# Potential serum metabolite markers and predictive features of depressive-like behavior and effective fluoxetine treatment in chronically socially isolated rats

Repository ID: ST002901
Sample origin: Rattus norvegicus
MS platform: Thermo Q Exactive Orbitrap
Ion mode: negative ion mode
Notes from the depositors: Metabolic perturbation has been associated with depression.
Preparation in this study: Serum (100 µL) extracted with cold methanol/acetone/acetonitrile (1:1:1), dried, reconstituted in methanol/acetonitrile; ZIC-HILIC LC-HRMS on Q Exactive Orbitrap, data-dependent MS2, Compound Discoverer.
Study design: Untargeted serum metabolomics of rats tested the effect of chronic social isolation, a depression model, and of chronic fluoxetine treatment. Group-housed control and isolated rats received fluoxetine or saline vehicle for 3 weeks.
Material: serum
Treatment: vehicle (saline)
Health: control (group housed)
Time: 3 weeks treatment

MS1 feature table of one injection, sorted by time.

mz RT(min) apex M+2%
112.0417 16.97 1.4e4 -
154.9972 16.97 1.3e4 -
155.0474 16.97 1.1e4 -
568.3615 16.97 1.1e4 -
229.9372 16.97 1.0e4 -
325.0983 16.97 9.1e3 -
164.0476 16.97 8.4e3 -
231.9319 17.03 1.9e5 -
187.9425 17.03 2.6e4 -
213.9111 17.03 2.3e4 -
375.1383 17.03 1.7e4 -
335.0542 17.03 1.4e4 -
208.9351 17.03 1.3e4 -
115.0049 17.03 1.2e4 -
114.9353 17.03 8.2e3 -
211.9140 17.08 3.3e4 -
229.9526 17.08 3.3e4 -
290.1719 17.08 1.9e4 -
267.0719 17.08 1.7e4 -
230.1512 17.08 1.1e4 -
239.1152 17.14 5.7e5 -
126.9372 17.14 3.1e5 -
324.0923 17.14 4.4e4 -
307.1024 17.14 2.9e4 -
178.9213 17.14 2.5e4 -
270.0910 17.14 2.0e4 -
220.0079 17.14 1.2e4 -
122.0341 17.14 1.1e4 -
186.9237 17.14 9.6e3 -
160.0625 17.14 8.5e3 -
202.1204 17.19 2.2e5 -
185.0130 17.19 3.0e4 -
262.9894 17.19 2.2e4 -
199.0231 17.19 1.2e4 -
317.1464 17.19 1.2e4 -
118.0604 17.19 8.9e3 -
215.0103 17.19 8.2e3 -
157.0127 17.25 3.0e5 -
277.0126 17.25 2.0e5 -
221.0127 17.25 9.8e4 -
318.0159 17.25 7.6e4 -
363.0972 17.25 7.1e4 -
251.0772 17.25 5.3e4 -
129.0205 17.25 3.5e4 -
186.0463 17.25 2.6e4 -
231.0077 17.25 1.8e4 -
171.9873 17.25 1.5e4 -
321.0387 17.25 1.3e4 -
128.0729 17.25 9.5e3 -
377.1128 17.25 9.0e3 -
119.0555 17.25 8.1e3 -
233.1508 17.30 1.6e5 -
187.0426 17.30 1.0e5 18
89.0473 17.30 8.5e4 -
96.9703 17.30 5.2e4 -
266.9837 17.30 4.0e4 -
173.1304 17.30 2.6e4 -
288.1199 17.30 1.8e4 -
279.0131 17.30 1.3e4 -
208.0832 17.30 1.1e4 -
269.0876 17.36 2.1e5 -
224.9997 17.36 3.0e4 -
332.1462 17.36 2.3e4 -
112.9911 17.36 1.3e4 -
389.0260 17.36 9.6e3 -
172.9865 17.36 8.1e3 -
61.9882 17.41 5.0e5 -
174.0027 17.41 3.5e5 -
201.0387 17.41 2.4e5 -
71.0139 17.41 1.2e5 -
137.0255 17.41 8.5e4 -
148.9810 17.41 2.3e4 -
379.0500 17.41 1.8e4 -
238.9497 17.41 1.7e4 -
162.0205 17.41 1.1e4 -
121.0056 17.41 1.0e4 -
153.0316 17.41 9.6e3 -
166.0446 17.41 8.9e3 -
129.0570 17.47 3.9e5 -
211.0841 17.47 2.3e4 -
77.0154 17.47 1.1e4 -
180.8795 17.47 1.0e4 -
215.0334 17.52 6.3e4 -
116.9084 17.58 2.0e5 -
126.9062 17.58 1.0e4 -
197.9638 17.63 1.7e4 -
337.0127 17.63 1.2e4 -
125.0369 17.63 8.0e3 -
217.0301 17.69 2.0e4 -
240.9468 17.69 8.4e3 -
86.0002 17.74 1.3e5 -
161.0941 17.74 1.1e5 -
94.0395 17.74 8.0e3 -
126.0208 17.80 3.3e4 -
306.9992 17.80 1.4e4 -
217.1197 17.80 1.3e4 -
112.0054 17.80 1.1e4 -
146.9397 17.85 3.2e5 -
235.9264 17.85 1.3e5 -
352.8537 17.85 3.4e4 -
187.8617 17.85 3.3e4 -
207.9318 17.85 1.9e4 -
249.9418 17.85 1.3e4 -
98.9078 17.85 1.2e4 -
300.9626 17.85 1.1e4 -
233.9306 17.85 1.1e4 -
192.9333 17.85 1.0e4 -
183.8490 17.85 9.2e3 -
162.8401 17.91 1.2e5 -
89.0474 17.91 9.1e4 -
89.0038 17.91 3.5e4 -
631.3048 17.91 1.1e4 -
169.0878 17.91 1.0e4 -
224.0416 17.91 9.1e3 -
116.0446 17.91 9.1e3 -
159.8797 17.91 8.5e3 -
129.0570 17.97 4.4e5 -
293.1354 17.97 7.8e4 -
164.8369 17.97 4.0e4 -
170.8717 17.97 3.1e4 -
342.9572 17.97 1.6e4 -
77.0157 17.97 1.4e4 -
326.9032 17.97 1.1e4 -
173.9985 17.97 8.4e3 -
242.0520 18.02 5.5e4 -
340.9601 18.02 1.2e4 -
308.9960 18.02 1.2e4 -
78.9191 18.02 9.5e3 -
80.9172 18.02 9.0e3 -
209.0557 18.02 8.1e3 -
365.1096 18.08 2.8e4 -
175.0062 18.08 1.4e4 -
187.1346 18.08 8.9e3 -
187.1095 18.13 1.3e5 -
375.1383 18.13 1.2e5 -
315.1651 18.13 5.6e4 -
230.1260 18.13 5.4e4 -
443.1258 18.13 2.7e4 -
419.1648 18.13 2.3e4 -
407.0758 18.13 2.1e4 -
392.1284 18.13 1.8e4 -
274.1520 18.13 9.7e3 -
141.0569 18.13 8.4e3 -
103.0411 18.24 5.6e5 -
61.9883 18.24 5.2e5 -
118.9054 18.24 1.9e5 -
160.8979 18.24 3.2e4 -
103.9531 18.24 1.0e4 -
132.8690 18.30 4.0e5 -
89.0471 18.30 7.8e4 -
89.0150 18.30 6.0e4 -
129.0206 18.30 3.2e4 -
238.9319 18.30 1.1e4 -
224.0416 18.30 9.3e3 -
405.0000 18.30 8.9e3 -
89.0039 18.35 4.0e4 -
69.0094 18.35 1.5e4 -
76.0123 18.35 1.4e4 -
269.0253 18.41 1.4e4 -
233.1548 18.41 1.0e4 -
89.0028 18.52 8.3e4 -
146.9671 18.57 4.6e5 -
132.8690 18.57 4.5e5 -
101.0254 18.57 4.1e5 -
134.8662 18.57 3.3e5 -
160.8430 18.57 3.2e5 -
116.9084 18.57 2.3e5 -
73.9707 18.57 1.1e5 -
129.0206 18.57 3.0e4 -
159.8704 18.57 2.5e4 -
138.8613 18.57 2.3e4 -
152.0363 18.57 1.0e4 -
78.9191 18.57 1.0e4 -
172.0989 18.57 1.0e4 -
185.8664 18.57 8.1e3 -
292.9865 18.63 1.8e4 -
368.9498 18.63 1.1e4 -
300.9626 18.63 1.1e4 -
126.9395 18.63 8.5e3 -
123.0099 18.63 8.3e3 -
247.8716 18.63 8.1e3 -
165.0412 18.74 7.1e4 -
89.0021 18.74 6.8e4 -
273.1568 18.74 1.2e4 -
89.0469 18.79 8.6e4 -
129.0206 18.79 3.2e4 -
191.8559 18.79 8.8e3 -
68.9957 18.79 8.2e3 -
89.0036 18.85 5.1e4 -
89.0412 18.85 1.4e4 -
115.0049 18.85 9.4e3 -
89.0159 18.95 6.2e4 -
115.0162 18.95 2.3e4 -
84.9436 18.95 1.5e4 -
360.9739 18.95 1.1e4 -
127.0044 18.95 8.2e3 -
89.0341 19.01 6.0e4 -
256.9366 19.01 1.4e4 -
185.0826 19.01 9.7e3 -
384.9353 19.01 9.7e3 -
89.0221 19.12 3.3e5 -
160.9553 19.12 9.2e3 -
165.9070 19.12 8.6e3 -
91.0293 19.17 2.8e5 -
315.2038 19.17 1.6e4 -
240.9468 19.17 1.2e4 -
164.0363 19.17 8.5e3 -
154.9973 19.17 7.9e3 -
126.9371 19.23 4.3e5 -
128.9342 19.23 2.9e5 -
122.0260 19.23 1.1e5 -
120.9024 19.23 7.2e4 -
82.9464 19.23 1.9e4 -
159.1036 19.23 1.2e4 -
166.0154 19.23 1.1e4 -
170.9453 19.23 8.1e3 -
71.0139 19.28 1.0e5 -
146.9841 19.28 5.8e4 -
94.0054 19.28 8.8e3 -
161.0274 19.28 8.1e3 -
125.0369 19.28 8.0e3 -
75.0090 19.39 3.5e5 -
89.0468 19.39 6.1e4 -
89.0377 19.39 1.9e4 -
89.0160 19.45 5.3e4 -
89.0335 19.45 5.2e4 -
129.0206 19.45 2.6e4 -
126.9371 19.50 3.7e5 -
75.0089 19.50 3.4e5 -
89.0344 19.50 5.7e4 -
324.9238 19.50 1.6e4 -
77.0152 19.50 1.2e4 -
346.9681 19.50 9.1e3 -
139.0048 19.56 8.9e3 -
89.0481 19.61 7.2e4 -
143.0724 19.61 2.1e4 -
304.0253 19.61 1.2e4 -
233.1548 19.61 9.0e3 -
262.9894 19.61 8.7e3 -
89.0029 19.66 8.0e4 -
124.0164 19.66 8.0e3 -
126.9372 19.77 3.8e5 -
75.0090 19.77 3.5e5 -
236.1058 19.77 8.8e3 -
128.0462 19.83 2.0e4 -
108.0467 19.83 1.4e4 -
268.9519 19.83 8.7e3 -
89.0162 19.88 5.4e4 -
129.0572 19.94 3.9e5 -
208.9540 19.94 2.1e4 -
164.0727 19.94 1.1e4 -
178.9498 19.99 9.5e4 -
330.9958 19.99 2.3e4 -
392.9663 19.99 2.1e4 -
197.0228 19.99 2.0e4 -
182.9467 19.99 1.1e4 -
172.9776 19.99 8.3e3 -
174.8658 19.99 8.1e3 -
146.9623 20.05 4.8e5 -
218.9826 20.05 3.1e5 -
118.9675 20.05 1.1e5 -
304.9139 20.05 1.1e5 -
188.9725 20.05 9.7e4 -
242.9435 20.05 7.7e4 -
164.9281 20.05 5.4e4 -
191.9470 20.05 2.5e4 -
130.9668 20.05 1.7e4 -
77.0157 20.05 1.3e4 -
318.9295 20.05 1.1e4 -
484.9148 20.05 8.4e3 -
199.0271 20.05 8.0e3 -
89.0472 20.10 8.0e4 -
174.9633 20.10 1.9e4 -
174.9670 20.10 1.2e4 -
245.8744 20.10 8.6e3 -
263.0083 20.16 4.5e4 -
416.9277 20.16 2.3e4 -
150.9551 20.16 1.1e4 -
176.8441 20.16 1.0e4 -
118.0604 20.16 8.8e3 -
286.9696 20.21 5.1e4 -
320.8862 20.21 4.5e4 -
348.9402 20.21 3.7e4 -
174.9506 20.21 3.3e4 -
318.9068 20.21 1.8e4 -
219.9861 20.21 1.8e4 -
372.9014 20.21 1.7e4 -
460.9535 20.21 1.5e4 -
235.9726 20.21 1.4e4 -
161.0273 20.21 1.1e4 -
124.8869 20.21 9.0e3 -
146.9397 20.27 2.8e5 -
89.0343 20.27 5.2e4 -
89.0017 20.27 5.0e4 -
166.9251 20.27 1.7e4 -
232.9983 20.27 1.0e4 -
388.8736 20.27 9.6e3 -
222.9756 20.27 9.2e3 -
127.0162 20.32 3.6e4 -
193.8776 20.32 1.0e4 -
147.9657 20.32 9.5e3 -
215.0103 20.32 8.6e3 -
354.9569 20.38 1.6e4 -
310.9308 20.38 1.4e4 -
398.9833 20.43 1.4e4 -
242.0520 20.43 9.2e3 -
466.9707 20.43 8.2e3 -
89.0084 20.49 2.1e4 -
127.0045 20.54 8.7e3 -
129.9375 20.60 1.1e4 -
170.9452 20.60 8.6e3 -
61.9882 20.65 4.8e5 -
89.0475 20.65 8.6e4 -
171.0672 20.65 1.0e4 -
338.1974 20.65 1.0e4 -
132.8691 20.71 3.9e5 -
89.0342 20.71 6.2e4 -
160.8430 20.76 4.7e5 -
116.9084 20.76 2.2e5 -
89.0161 20.76 5.6e4 -
126.9371 20.82 3.8e5 -
75.0089 20.82 3.6e5 -
162.0206 20.82 8.6e3 -
224.0416 20.82 8.2e3 -
87.0207 20.82 8.2e3 -
89.0421 20.87 2.4e4 -
165.0565 20.87 1.1e4 -
103.0411 20.93 5.5e5 -
61.9882 20.93 5.0e5 -
86.0002 20.93 1.2e5 -
77.0156 20.93 1.1e4 -
238.9320 20.93 9.4e3 -
164.0363 20.93 8.3e3 -
178.8430 20.93 8.3e3 -
245.8746 20.93 8.3e3 -
126.9371 20.98 4.1e5 -
101.0254 20.98 2.7e5 -
121.0308 20.98 1.1e5 -
89.0466 20.98 5.9e4 -
186.0463 21.04 1.4e4 -
129.0206 21.09 2.8e4 -
145.0518 21.14 4.5e4 -
173.1190 21.20 1.2e4 -
122.0341 21.20 9.3e3 -
160.0413 21.20 8.7e3 -
237.9035 21.20 8.3e3 -
101.0254 21.25 2.5e5 -
72.9932 21.25 2.9e4 -
316.9476 21.25 1.5e4 -
123.0294 21.25 1.1e4 -
89.0038 21.31 5.6e4 -
269.0252 21.31 1.3e4 -
202.0421 21.31 9.3e3 -
126.9393 21.31 9.1e3 -
75.0089 21.36 3.6e5 -
89.0033 21.36 5.8e4 -
94.9728 21.36 2.6e4 -
129.0206 21.36 2.3e4 -
326.9032 21.36 9.3e3 -
224.9997 21.42 2.7e4 -
120.9025 21.48 7.9e4 -
89.0340 21.48 6.3e4 -
89.0070 21.48 1.5e4 -
368.9499 21.48 8.4e3 -
127.0043 21.48 8.3e3 -
116.9084 21.53 2.7e5 -
101.0254 21.53 2.4e5 -
118.9054 21.53 2.4e5 -
235.9263 21.53 8.3e4 -
73.9707 21.53 8.0e4 -
89.0462 21.53 5.6e4 -
89.0339 21.53 4.5e4 -
91.0013 21.53 2.0e4 -
221.0127 21.53 1.9e4 -
348.8584 21.53 1.1e4 -
378.2413 21.53 9.3e3 -
163.0411 21.53 8.0e3 -
75.0090 21.59 3.4e5 -
126.9371 21.64 4.3e5 -
128.9342 21.64 2.9e5 -
114.9912 21.64 1.6e4 -
112.0166 21.64 1.4e4 -
95.0257 21.64 1.3e4 -
103.0411 21.70 5.3e5 -
71.0139 21.70 8.9e4 -
162.8950 21.70 3.8e4 -
207.9316 21.70 1.8e4 -
89.0221 21.75 2.9e5 -
130.9847 21.75 9.2e3 -
94.0054 21.81 9.5e3 -
80.9172 21.81 8.4e3 -
185.0827 21.81 8.3e3 -
77.0156 21.86 1.1e4 -
89.0470 21.92 7.8e4 -
187.0426 21.92 4.1e4 -
292.9865 21.92 1.3e4 -
337.0127 21.92 1.1e4 -
149.0465 21.92 8.5e3 -
346.9681 21.92 8.3e3 -
127.0040 21.92 8.1e3 -
